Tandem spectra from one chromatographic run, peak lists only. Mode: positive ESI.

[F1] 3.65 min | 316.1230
mzs <- c(119.0845, 171.1162, 188.9039, 191.0324, 193.0422, 201.0721, 206.1132, 219.0565, 227.0874, 233.0615, 234.1479, 234.9150, 235.0208, 255.0765, 269.1214, 270.1604, 276.0381, 276.0554, 276.0833, 277.1068, 278.0164, 279.0007, 279.0324, 298.1292, 298.1545, 299.1168, 299.1621, 300.1502)
intensities <- c(122, 132, 158, 183, 237, 317, 119, 136, 170, 165, 137, 319, 148, 121, 146, 408, 168, 345, 136, 147, 247, 118, 134, 236, 1000, 117, 181, 148)

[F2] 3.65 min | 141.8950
mzs <- c(60.9860, 60.9925, 102.0146, 102.0574, 103.9575, 115.0578, 120.0241, 127.0578, 128.0476, 128.0616, 130.0769)
intensities <- c(128, 57, 1000, 32, 84, 62, 132, 22, 91, 51, 30)

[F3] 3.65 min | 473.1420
mzs <- c(102.0919, 123.1187, 161.9271, 201.0606, 246.0501, 248.0681, 249.0771, 260.1493, 267.0912, 270.1702, 283.0962, 327.0917, 333.0933, 344.8091, 365.7079, 367.8271, 373.1986, 379.1108, 385.1319, 427.1394, 431.1421, 432.1261, 435.1619, 445.1612, 455.1400, 456.2408, 457.1282, 457.1573)
intensities <- c(533, 274, 301, 436, 216, 941, 445, 629, 289, 236, 247, 243, 212, 274, 1000, 266, 243, 262, 255, 476, 409, 230, 273, 344, 548, 232, 311, 281)

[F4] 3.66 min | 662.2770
mzs <- c(139.9796, 145.0292, 146.0313, 171.1078, 177.0460, 177.0574, 279.0939, 283.1165, 297.0678, 300.1505, 313.2056, 363.1032, 377.1072, 387.0999, 415.1072, 454.1073, 467.8011, 483.2218, 488.1953, 490.1130, 517.2253, 522.6192, 528.9355, 579.2393, 597.1120, 602.2197, 604.2842, 631.2394)
intensities <- c(88, 348, 56, 65, 364, 1000, 86, 57, 97, 65, 54, 58, 69, 79, 109, 77, 54, 113, 72, 77, 77, 168, 102, 62, 56, 70, 68, 64)

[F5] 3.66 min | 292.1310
mzs <- c(81.0737, 136.0621, 194.9713, 195.0108, 202.1085, 204.9456, 204.9593, 206.9694, 209.0749, 213.0230, 231.9813, 234.9174, 235.0527, 237.0096, 250.9535, 250.9648, 251.0916, 251.1261, 251.9041, 251.9626, 252.0791, 252.9567, 253.0655, 253.0966, 255.0727, 275.0818, 275.1162, 278.0736)
intensities <- c(56, 1000, 76, 50, 63, 158, 81, 160, 67, 187, 69, 96, 155, 65, 107, 313, 56, 78, 73, 142, 58, 96, 462, 130, 76, 236, 57, 85)

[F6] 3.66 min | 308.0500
mzs <- c(206.9216, 206.9758, 207.9324, 208.9072, 220.9874, 221.9929, 225.0682, 227.0362, 234.9176, 238.9982, 247.9454, 248.9548, 250.9611, 251.9574, 266.0979, 266.9901, 267.0397, 267.0822, 267.1111, 267.1545, 267.9902, 268.9610, 269.0988, 269.1393, 270.1006, 289.1995, 291.1167, 293.0962)
intensities <- c(484, 130, 67, 76, 384, 113, 143, 97, 75, 330, 86, 93, 1000, 117, 135, 220, 168, 90, 102, 70, 84, 118, 307, 72, 86, 73, 75, 78)

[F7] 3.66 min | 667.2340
mzs <- c(199.0450, 202.1061, 207.0600, 227.0506, 287.0841, 343.0771, 348.0392, 363.0882, 372.0757, 374.0422, 376.0751, 393.6656, 397.0781, 403.0966, 414.0196, 421.1142, 422.1208, 439.0978, 439.9530, 473.1155, 484.5778, 495.0397, 517.1231, 559.2633, 578.0953, 607.2704, 624.1458, 629.1628)
intensities <- c(82, 149, 70, 184, 123, 123, 63, 74, 73, 59, 73, 88, 59, 369, 93, 1000, 328, 71, 97, 121, 68, 77, 94, 165, 100, 76, 68, 80)

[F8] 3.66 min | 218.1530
mzs <- c(96.9653, 128.0615, 136.9882, 141.0098, 151.0965, 154.9565, 155.0674, 159.0378, 163.0377, 172.0492, 176.0164, 176.0287, 177.0093, 178.0071, 178.0236, 179.0252, 181.0396, 185.0454, 189.0644, 192.0706, 194.0400, 200.0635, 200.2012, 202.0491, 204.0089, 204.0269)
intensities <- c(578, 298, 307, 828, 319, 262, 274, 344, 564, 432, 396, 284, 427, 903, 514, 417, 437, 328, 257, 324, 273, 304, 288, 766, 349, 1000)

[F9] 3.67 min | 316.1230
mzs <- c(133.1047, 173.0412, 187.0614, 199.0492, 225.0677, 227.0838, 233.0229, 234.0152, 234.9150, 235.1865, 241.1596, 255.1678, 258.0255, 258.1138, 275.0873, 275.1389, 276.0472, 277.0692, 277.0969, 279.0900, 285.0740, 289.0390, 291.0786, 300.0846, 301.0556, 302.0555)
intensities <- c(268, 181, 186, 246, 211, 183, 315, 339, 257, 257, 260, 280, 197, 183, 621, 235, 375, 300, 392, 273, 369, 183, 213, 314, 282, 1000)

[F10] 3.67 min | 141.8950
mzs <- c(60.9885, 102.0136, 103.9569, 115.0563, 116.0487, 116.0641, 120.0268, 127.0543, 128.0594)
intensities <- c(111, 1000, 65, 70, 187, 26, 86, 84, 68)

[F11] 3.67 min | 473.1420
mzs <- c(102.0926, 123.1155, 128.1113, 184.1701, 197.0696, 209.1374, 269.0902, 272.1029, 289.0160, 301.9910, 302.1961, 314.9984, 319.0884, 329.0597, 337.1055, 346.0238, 359.2199, 372.1974, 383.0518, 384.2278, 426.2718, 427.2921, 428.0444, 429.0839, 433.2224, 434.0654, 442.1313, 473.1452)
intensities <- c(1000, 212, 164, 395, 166, 139, 147, 121, 141, 220, 424, 134, 237, 124, 183, 162, 162, 143, 134, 185, 192, 166, 137, 211, 143, 181, 166, 364)

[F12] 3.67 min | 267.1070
mzs <- c(176.9980, 177.9939, 192.0191, 192.9964, 193.9841, 206.0420, 206.9662, 206.9765, 211.0528, 211.0709, 220.9888, 221.9890, 222.1244, 222.9660, 222.9895, 224.9435, 225.0612, 226.0573, 226.0712, 227.0847, 238.9977, 240.9991, 249.0393, 249.1450, 250.0170, 250.9539, 250.9658, 253.0936)
intensities <- c(140, 56, 107, 41, 61, 45, 50, 51, 57, 42, 1000, 127, 44, 123, 68, 70, 76, 93, 65, 42, 324, 56, 73, 54, 41, 78, 213, 46)

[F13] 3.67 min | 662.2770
mzs <- c(117.0366, 145.0293, 146.0304, 177.0552, 178.0567, 178.0674, 227.0725)
intensities <- c(28, 369, 26, 1000, 80, 28, 22)

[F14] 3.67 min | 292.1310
mzs <- c(136.0624, 161.9808, 191.0127, 192.9879, 194.9710, 204.9478, 206.9661, 206.9754, 209.1249, 211.0030, 211.0476, 232.0213, 233.0189, 234.0213, 234.9186, 235.0534, 247.0886, 250.9590, 251.0204, 251.9570, 252.0443, 252.9350, 252.9600, 253.0660, 258.0192, 275.0801, 275.2000, 276.0906)
intensities <- c(81, 60, 46, 49, 108, 112, 121, 69, 46, 64, 51, 76, 58, 64, 196, 106, 69, 1000, 70, 54, 52, 89, 93, 123, 68, 181, 69, 111)

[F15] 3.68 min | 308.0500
mzs <- c(206.9240, 206.9688, 207.9216, 220.9867, 221.0777, 221.9870, 222.9681, 223.9781, 224.9311, 234.9119, 238.9962, 247.9475, 250.9609, 251.0504, 251.0834, 251.9550, 252.9451, 266.1001, 266.9892, 267.0854, 267.1191, 267.1612, 267.9969, 269.0989, 279.1091, 280.1125, 293.0499, 293.0989)
intensities <- c(475, 92, 56, 427, 49, 88, 52, 51, 118, 115, 351, 156, 1000, 49, 52, 89, 105, 63, 220, 54, 114, 55, 51, 61, 86, 49, 48, 86)

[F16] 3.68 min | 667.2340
mzs <- c(177.0576, 199.0344, 403.0998, 404.1138, 421.1100, 422.1148, 423.1240)
intensities <- c(28, 37, 108, 34, 1000, 183, 27)

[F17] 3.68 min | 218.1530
mzs <- c(95.9767, 96.9619, 97.9616, 111.0816, 128.0630, 137.9820, 141.0109, 144.0457, 147.0325, 159.1145, 178.0103, 178.0376, 178.9603, 178.9846, 179.0227, 180.0991, 181.0085, 181.0451, 185.0544, 189.1262, 193.0594, 196.0316, 199.0056, 199.1135, 201.0476, 204.0325, 205.1283, 218.1556)
intensities <- c(224, 1000, 264, 299, 201, 240, 208, 189, 437, 342, 311, 193, 200, 224, 235, 406, 272, 422, 579, 398, 260, 197, 321, 240, 232, 396, 484, 272)

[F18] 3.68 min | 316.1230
mzs <- c(135.0815, 145.0515, 188.0285, 188.9846, 190.0522, 197.0725, 215.0843, 215.1896, 225.1098, 228.0862, 232.0232, 233.0249, 269.1016, 274.0705, 276.0785, 277.0301, 277.0544, 278.0467, 279.0887, 285.0801, 297.0796, 297.1111, 299.0988, 300.0326, 300.1092, 301.1682, 302.0701, 302.1390)
intensities <- c(242, 315, 293, 562, 348, 245, 236, 479, 340, 261, 393, 322, 413, 237, 264, 243, 357, 316, 724, 245, 373, 313, 608, 1000, 249, 386, 520, 619)

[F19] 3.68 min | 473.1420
mzs <- c(102.0916, 123.1155, 144.0466, 184.1710, 202.1065, 202.1718, 258.1706, 302.2061, 303.2018, 309.0846, 311.0595, 317.0540, 326.1337, 334.0988, 345.1098, 368.9126, 386.1150, 401.0640, 416.9238, 426.2758, 427.0752, 429.1638, 431.1333, 433.1971, 434.1837, 457.1750, 457.2988, 473.1359)
intensities <- c(1000, 218, 250, 409, 177, 243, 195, 383, 147, 216, 252, 211, 281, 230, 198, 339, 342, 172, 173, 221, 177, 251, 196, 226, 186, 360, 186, 370)

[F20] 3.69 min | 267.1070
mzs <- c(107.0453, 107.0881, 126.0932, 133.0246, 177.0029, 177.0157, 181.0332, 187.9569, 196.9753, 208.0329, 209.0273, 211.0519, 220.9870, 221.9876, 224.9915, 225.0728, 225.1261, 227.0534, 229.0645, 229.1033, 233.0787, 238.9993, 250.9620, 251.0383, 251.0849, 252.0961, 252.1892, 253.1009)
intensities <- c(156, 90, 115, 86, 117, 114, 122, 96, 145, 161, 103, 224, 646, 103, 90, 181, 101, 148, 198, 117, 187, 286, 79, 85, 1000, 318, 97, 119)

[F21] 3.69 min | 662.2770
mzs <- c(89.0420, 117.0348, 145.0296, 146.0349, 177.0560, 178.0594, 296.0125, 405.0801, 419.0980, 485.1478, 631.1825, 632.2126, 645.2316)
intensities <- c(21, 22, 355, 32, 1000, 110, 23, 33, 24, 23, 25, 38, 21)

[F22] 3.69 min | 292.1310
mzs <- c(102.9473, 141.0717, 163.0827, 178.0465, 192.9900, 194.0763, 204.9546, 206.9801, 232.0770, 233.0755, 246.2243, 250.0402, 250.0933, 250.9621, 251.0501, 251.0864, 252.0660, 252.9427, 253.0601, 253.0999, 254.0954, 255.0846, 260.1236, 273.1891, 274.2162, 275.2146, 276.2243, 277.1051)
intensities <- c(49, 39, 39, 43, 46, 55, 65, 52, 61, 151, 51, 35, 39, 164, 92, 510, 47, 42, 76, 98, 63, 52, 86, 43, 1000, 288, 45, 40)

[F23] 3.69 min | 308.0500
mzs <- c(136.0674, 162.0793, 205.0795, 206.9210, 207.0932, 223.0914, 225.1063, 227.0382, 227.0818, 227.0978, 233.0719, 234.9197, 241.1029, 249.0693, 250.9617, 251.0850, 252.9427, 267.1127, 269.0949, 270.0936, 271.1118, 272.2021, 290.1620, 290.2107, 291.1623, 291.2112, 292.1100, 292.2348)
intensities <- c(62, 46, 41, 120, 78, 97, 119, 92, 46, 76, 69, 44, 60, 83, 144, 474, 46, 50, 1000, 66, 450, 218, 269, 195, 42, 62, 117, 45)

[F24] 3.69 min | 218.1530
mzs <- c(96.9599, 113.0271, 120.0484, 141.0092, 145.1014, 157.1001, 159.1195, 160.0019, 161.0230, 162.0522, 164.9657, 169.0214, 172.0442, 173.0543, 177.0589, 178.0100, 178.0218, 179.0350, 180.0179, 180.0400, 189.0912, 191.0721, 199.0104, 201.0536, 202.0439, 202.0587, 203.0194, 218.1528)
intensities <- c(278, 250, 359, 759, 260, 255, 450, 416, 374, 509, 255, 230, 225, 284, 297, 418, 366, 345, 250, 235, 275, 340, 250, 1000, 231, 322, 241, 273)

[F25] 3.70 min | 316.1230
mzs <- c(173.1011, 205.1194, 225.1058, 226.1100, 232.0328, 232.9977, 233.0739, 235.0460, 235.0855, 235.1029, 241.1026, 251.0867, 253.1982, 261.0668, 269.0959, 270.1017, 271.1364, 272.0760, 277.1074, 279.0815, 279.1958, 288.1107, 297.0877, 298.0977, 301.1395, 301.1831, 302.1246, 316.1193)
intensities <- c(52, 39, 497, 126, 86, 39, 108, 93, 44, 44, 187, 40, 45, 75, 755, 110, 55, 57, 53, 1000, 40, 56, 214, 55, 61, 85, 48, 95)

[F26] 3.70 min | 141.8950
mzs <- c(60.9873, 102.0134, 102.0793, 103.9578, 105.0735, 115.0559, 116.0573, 120.0221, 128.0601)
intensities <- c(101, 1000, 26, 98, 20, 25, 51, 129, 54)

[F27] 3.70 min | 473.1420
mzs <- c(84.0824, 102.0913, 123.1121, 163.0414, 165.0629, 181.0504, 202.1038, 251.0896, 269.0919, 290.0120, 310.1037, 365.1601, 394.1078, 395.1342, 415.2136, 431.1285, 431.1904, 431.2126, 432.1205, 433.2122, 437.1846, 449.2078, 449.2288, 454.2357, 456.1259, 456.1588, 459.1888, 459.2150)
intensities <- c(184, 346, 447, 205, 199, 226, 369, 322, 245, 275, 232, 207, 207, 259, 186, 281, 210, 586, 277, 622, 237, 604, 547, 186, 208, 186, 1000, 660)

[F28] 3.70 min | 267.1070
mzs <- c(155.0870, 167.1026, 172.0642, 181.0826, 185.0346, 195.0997, 205.0704, 207.0879, 209.1151, 211.0577, 211.0737, 216.0086, 220.9898, 225.0759, 225.1258, 226.0660, 226.1050, 227.0423, 229.0647, 232.0860, 233.0750, 248.1676, 249.1133, 250.0853, 251.0877, 251.1297, 252.0887, 252.1067)
intensities <- c(83, 91, 121, 76, 90, 171, 88, 189, 167, 224, 78, 74, 191, 133, 76, 158, 88, 120, 265, 124, 494, 404, 100, 97, 1000, 113, 111, 146)

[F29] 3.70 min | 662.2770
mzs <- c(117.0356, 127.0401, 127.0713, 145.0285, 169.0273, 169.0500, 175.0359, 177.0544, 178.0556, 257.0895, 297.8018, 381.2161, 419.0435, 419.0923, 420.9622, 441.0884, 490.1498, 502.5977, 521.0550, 555.0593, 618.1808, 624.0798, 626.2240, 631.2148, 632.1812, 643.2216, 644.3720, 647.2359)
intensities <- c(58, 60, 40, 529, 40, 35, 32, 1000, 91, 36, 52, 33, 39, 64, 53, 32, 47, 42, 32, 34, 70, 52, 58, 59, 37, 59, 44, 42)

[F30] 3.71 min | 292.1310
mzs <- c(169.0824, 213.0708, 251.0855, 254.0968, 255.0941, 274.1774)
intensities <- c(24, 156, 26, 1000, 74, 22)

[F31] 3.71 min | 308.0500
mzs <- c(136.0626, 158.0587, 162.0765, 163.0814, 186.0569, 206.9190, 209.0394, 225.0144, 225.1081, 227.0586, 228.0642, 250.0593, 251.0859, 265.0612, 267.0819, 267.1149, 269.0937, 271.1043, 283.1064, 284.1387, 289.1451, 289.2006, 290.1611, 290.2027, 291.1546, 291.1683, 293.1121, 306.1570)
intensities <- c(261, 54, 373, 62, 43, 55, 82, 118, 77, 258, 49, 61, 103, 43, 87, 71, 321, 109, 44, 40, 41, 89, 1000, 53, 53, 91, 51, 51)

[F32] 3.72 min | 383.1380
mzs <- c(97.1009, 125.0974, 195.0594, 213.0703, 231.0812, 232.0849, 297.1268, 301.1357, 303.1532, 319.1485, 320.1524, 321.1644, 322.1653, 337.1591, 338.1614, 339.1747, 340.1784, 355.1700, 356.1710, 365.1541, 366.1576)
intensities <- c(22, 41, 30, 151, 248, 29, 55, 48, 27, 248, 40, 153, 20, 1000, 165, 760, 132, 609, 107, 431, 69)

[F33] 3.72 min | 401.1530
mzs <- c(231.0808, 319.1481, 321.1632, 337.1597, 339.1743, 355.1700, 365.1527, 383.1649, 384.1683, 385.1705)
intensities <- c(28, 27, 22, 100, 110, 117, 43, 1000, 178, 31)

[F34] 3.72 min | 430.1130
mzs <- c(155.9878, 168.9950, 196.0191, 198.0345, 207.0105, 223.0249, 224.0200, 225.0212, 226.0235, 241.0385, 242.0162, 242.0327, 243.0317, 244.0360, 260.0333, 261.0420, 314.0433, 352.0952, 353.1031, 366.1126, 370.1056, 371.1123, 384.1219, 394.1059, 395.1116, 412.1175, 413.1245, 414.1267)
intensities <- c(59, 85, 121, 173, 35, 34, 121, 873, 98, 38, 28, 92, 1000, 182, 25, 46, 35, 76, 65, 100, 147, 40, 82, 50, 35, 854, 595, 142)

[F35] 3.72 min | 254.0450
mzs <- c(138.1009, 153.0240, 157.0448, 167.0285, 170.0488, 174.0604, 177.0506, 195.0598, 196.0665, 198.1444, 199.1162, 209.0401, 209.0580, 211.1206, 211.1442, 213.0412, 213.0707, 214.0694, 215.0809, 216.0889, 235.0567, 235.1525, 236.0713, 237.0675, 238.0742, 239.0413, 239.0858, 240.0653)
intensities <- c(46, 71, 28, 39, 24, 27, 178, 553, 43, 23, 23, 26, 30, 30, 22, 63, 1000, 126, 24, 23, 49, 58, 73, 31, 28, 45, 92, 36)

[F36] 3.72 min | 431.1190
mzs <- c(155.9858, 168.9957, 196.0164, 198.0335, 207.0093, 224.0170, 225.0211, 226.0240, 242.0300, 243.0322, 244.0361, 245.0387, 260.0361, 261.0428, 302.0490, 322.1235, 352.0973, 353.1012, 366.1125, 370.1068, 371.1125, 384.1219, 385.1285, 394.1093, 412.1186, 413.1242, 414.1282, 415.1341)
intensities <- c(49, 97, 69, 129, 28, 98, 875, 95, 108, 1000, 140, 33, 25, 53, 28, 26, 51, 40, 66, 101, 32, 54, 29, 51, 540, 637, 111, 37)

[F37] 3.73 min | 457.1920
mzs <- c(153.0225, 165.0294, 191.0408, 209.0495, 210.0509, 227.0592, 228.0633, 229.0587, 232.0701, 232.0830, 234.0857, 245.0693, 247.0953, 397.1535, 410.1658, 411.1372, 411.1943, 415.1635, 416.1675, 417.1291, 417.1685, 418.1597, 421.1773, 422.1796, 439.1884, 441.1662)
intensities <- c(38, 22, 20, 278, 27, 899, 123, 46, 135, 30, 46, 51, 24, 51, 21, 23, 25, 1000, 279, 32, 74, 27, 128, 21, 81, 36)

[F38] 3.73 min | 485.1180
mzs <- c(73.0338, 86.0955, 89.0619, 120.0815, 121.0833, 129.0676, 225.0154, 243.0879, 262.1131, 262.1243, 281.0874, 299.1064, 300.3630, 315.0127, 377.1609, 395.1594, 413.1616, 440.1171, 443.1447, 444.1439, 445.1449, 449.2237, 467.1049, 468.1075, 468.1580, 469.1369, 470.1473, 485.1169)
intensities <- c(50, 53, 83, 1000, 48, 58, 45, 214, 154, 68, 60, 244, 84, 44, 70, 115, 59, 59, 578, 153, 90, 45, 193, 61, 67, 314, 66, 255)

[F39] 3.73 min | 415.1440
mzs <- c(153.0207, 167.0721, 168.0779, 191.0356, 209.0477, 227.0585, 228.0514, 228.0648, 229.0585, 231.0570, 243.0393, 245.0693, 332.9236, 359.1320, 373.1936, 377.1927, 378.1504, 387.1398, 397.1405, 397.1654)
intensities <- c(43, 25, 21, 23, 397, 1000, 30, 80, 48, 27, 34, 50, 28, 26, 54, 27, 21, 26, 29, 23)

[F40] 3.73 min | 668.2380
mzs <- c(329.0872, 361.0866, 403.1038, 403.2197, 404.1021, 421.1136, 422.1090, 432.0269, 437.1854, 443.1521, 452.0211, 453.0871, 455.0916, 456.1029, 481.0342, 483.0391, 484.0279, 484.0470, 485.0499, 498.1044, 499.1012, 499.1617, 500.1007, 501.0499, 651.1837, 652.1707, 652.1899, 653.2000)
intensities <- c(89, 146, 185, 101, 57, 358, 74, 92, 68, 89, 79, 77, 520, 120, 99, 265, 58, 80, 124, 305, 1000, 68, 282, 164, 394, 83, 145, 74)

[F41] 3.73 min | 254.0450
mzs <- c(157.0434, 167.0237, 167.0357, 171.1210, 173.0283, 177.0480, 179.0254, 191.1741, 195.0330, 195.0607, 196.0613, 211.0744, 211.1484, 212.0779, 212.1590, 213.0309, 213.0708, 213.0947, 214.0706, 214.1088, 215.0792, 217.0460, 226.1261, 231.0810, 236.0847, 239.0856, 240.0805)
intensities <- c(79, 46, 33, 44, 68, 192, 43, 33, 34, 547, 179, 33, 40, 50, 38, 65, 1000, 33, 59, 42, 100, 49, 44, 78, 34, 81, 67)

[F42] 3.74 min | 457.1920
mzs <- c(176.1249, 209.0470, 227.0607, 228.0603, 232.0818, 234.0827, 245.0694, 269.0955, 323.1799, 385.1757, 397.1468, 397.1635, 397.1841, 403.1719, 411.1998, 412.2294, 415.0705, 415.1270, 415.1623, 416.1685, 417.1711, 419.1384, 421.1802, 422.1885, 439.1890, 440.1989, 441.2873, 443.1345)
intensities <- c(44, 207, 983, 133, 65, 83, 80, 95, 120, 91, 52, 40, 50, 42, 68, 40, 52, 74, 1000, 313, 132, 40, 269, 48, 140, 52, 42, 40)

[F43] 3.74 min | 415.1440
mzs <- c(127.9949, 167.0683, 173.0591, 209.0475, 217.0495, 224.0719, 225.0206, 227.0578, 228.0639, 229.0426, 245.0686, 263.0939, 277.0506, 291.1715, 332.9220, 335.0951, 337.0745, 355.1023, 369.0975, 371.1758, 373.1909, 383.1156, 387.1285, 387.1469, 396.0522, 397.1394, 397.1684, 398.2125)
intensities <- c(55, 165, 81, 358, 58, 77, 74, 1000, 135, 126, 71, 57, 56, 86, 57, 61, 121, 63, 73, 74, 333, 63, 79, 91, 56, 133, 77, 91)

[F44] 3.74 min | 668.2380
mzs <- c(205.0536, 249.0486, 256.1513, 259.0786, 317.0456, 319.1128, 323.0669, 323.1460, 329.0852, 331.0978, 361.0886, 368.9769, 386.0720, 406.1292, 421.1113, 424.0649, 435.0344, 443.1386, 472.0905, 473.1315, 481.1799, 483.0557, 499.1564, 501.0578, 513.2782, 528.2213, 651.1735, 651.2100)
intensities <- c(361, 311, 344, 295, 541, 293, 295, 437, 1000, 365, 871, 295, 284, 513, 913, 295, 295, 361, 333, 383, 279, 427, 361, 448, 350, 776, 550, 483)

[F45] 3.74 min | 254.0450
mzs <- c(130.0944, 141.0521, 154.9847, 157.0462, 157.1057, 167.0282, 171.0127, 173.0209, 175.0680, 177.0486, 194.0378, 195.0454, 195.0600, 196.0587, 197.0435, 197.1262, 211.1490, 212.0234, 213.0707, 213.1048, 213.1877, 213.9329, 214.0751, 216.0540, 227.1759, 237.1600, 239.1430)
intensities <- c(184, 76, 68, 74, 67, 117, 145, 61, 64, 174, 80, 83, 503, 61, 92, 89, 83, 95, 1000, 66, 99, 68, 134, 93, 71, 60, 81)

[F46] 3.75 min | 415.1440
mzs <- c(149.0422, 149.1359, 167.0707, 181.0538, 198.0362, 215.0494, 223.2757, 225.0780, 227.0595, 233.0797, 272.1326, 279.0821, 283.0633, 286.0463, 322.0839, 367.1019, 370.1704, 372.1044, 372.1931, 373.1906, 374.1952, 382.1682, 383.1048, 385.1265, 387.1532, 397.1192, 397.2434, 399.1725)
intensities <- c(255, 182, 782, 192, 311, 208, 180, 174, 236, 166, 174, 195, 180, 198, 179, 179, 228, 247, 267, 1000, 168, 172, 280, 629, 270, 374, 241, 181)

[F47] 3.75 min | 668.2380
mzs <- c(103.0913, 161.0673, 184.1464, 237.0611, 267.1693, 334.1949, 347.2267, 355.1468, 363.1031, 367.1167, 393.1396, 393.4813, 421.1144, 424.1327, 444.0741, 455.1120, 457.1360, 462.0568, 462.0756, 492.1609, 507.1121, 513.2719, 536.1093, 570.0414, 601.2141, 625.1829, 637.2571, 652.0841)
intensities <- c(395, 407, 333, 449, 360, 700, 605, 333, 491, 360, 598, 456, 449, 1000, 333, 373, 517, 332, 363, 333, 506, 326, 748, 564, 428, 437, 425, 388)

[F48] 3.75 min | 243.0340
mzs <- c(131.0858, 160.0038, 160.9894, 169.0054, 172.0804, 181.0760, 190.0605, 198.0626, 199.1161, 200.0822, 201.0378, 202.0633, 204.0005, 204.9936, 205.0147, 214.0553, 218.0258, 225.1046, 226.0539, 226.0682, 227.0540, 227.0760, 228.0984, 228.1283, 229.0973, 229.1621, 230.0642)
intensities <- c(301, 519, 784, 317, 422, 309, 334, 648, 479, 724, 334, 325, 399, 1000, 597, 594, 455, 529, 571, 364, 398, 785, 334, 561, 691, 423, 374)

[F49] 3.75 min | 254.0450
mzs <- c(107.0903, 117.0577, 143.0907, 155.0841, 157.0441, 167.0291, 171.0552, 173.0251, 173.0937, 181.1032, 183.1157, 185.0986, 195.0580, 196.1208, 197.0475, 213.0713, 214.0838, 214.0948, 235.0935, 236.1242, 237.0554, 237.1565, 239.0268, 239.0817, 239.1460, 240.0709)
intensities <- c(103, 90, 174, 141, 141, 155, 168, 136, 95, 91, 155, 146, 362, 96, 126, 1000, 168, 155, 111, 95, 282, 135, 295, 136, 188, 211)

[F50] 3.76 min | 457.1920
mzs <- c(177.0574, 241.0973, 255.0688, 269.0930, 323.1804, 328.1063, 344.1108, 354.0952, 358.0450, 367.1633, 372.1016, 373.1043, 373.1986, 377.1685, 377.1958, 379.1829, 385.1788, 390.1136, 395.1977, 400.1093, 415.1746, 418.1070, 419.0958, 419.1145, 421.1812, 423.1849, 439.1960, 440.1921)
intensities <- c(68, 61, 63, 52, 80, 104, 79, 75, 93, 61, 836, 62, 57, 119, 57, 55, 100, 54, 100, 188, 89, 1000, 55, 65, 183, 52, 195, 67)

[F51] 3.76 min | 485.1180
mzs <- c(120.0808, 121.0851, 248.0260, 262.1194, 311.1017, 313.1144, 330.2231, 334.7366, 336.1417, 339.0490, 345.0379, 354.0901, 365.0603, 368.0980, 382.0941, 384.0808, 395.0227, 402.0588, 403.0680, 404.0586, 405.0421, 405.0714, 406.0535, 423.2063, 426.0884, 445.0933, 455.1602, 468.1463)
intensities <- c(1000, 197, 90, 158, 93, 62, 100, 66, 78, 72, 69, 62, 69, 83, 133, 64, 79, 555, 285, 354, 81, 154, 90, 67, 132, 63, 112, 117)

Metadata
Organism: Lecanicillium psalliotae
Acquired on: Xevo TQ MS
Study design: Pure cultures of the hyperparasitic fungus Lecanicillium psalliotae were grown on different solid substrates (oats, brown rice, white rice, coffee) to compare their metabolite profiles. Runs include blanks and a pooled QC.
Medium: brown rice
Strain: H35
Title: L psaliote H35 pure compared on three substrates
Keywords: Hyperparasite fungi
Repository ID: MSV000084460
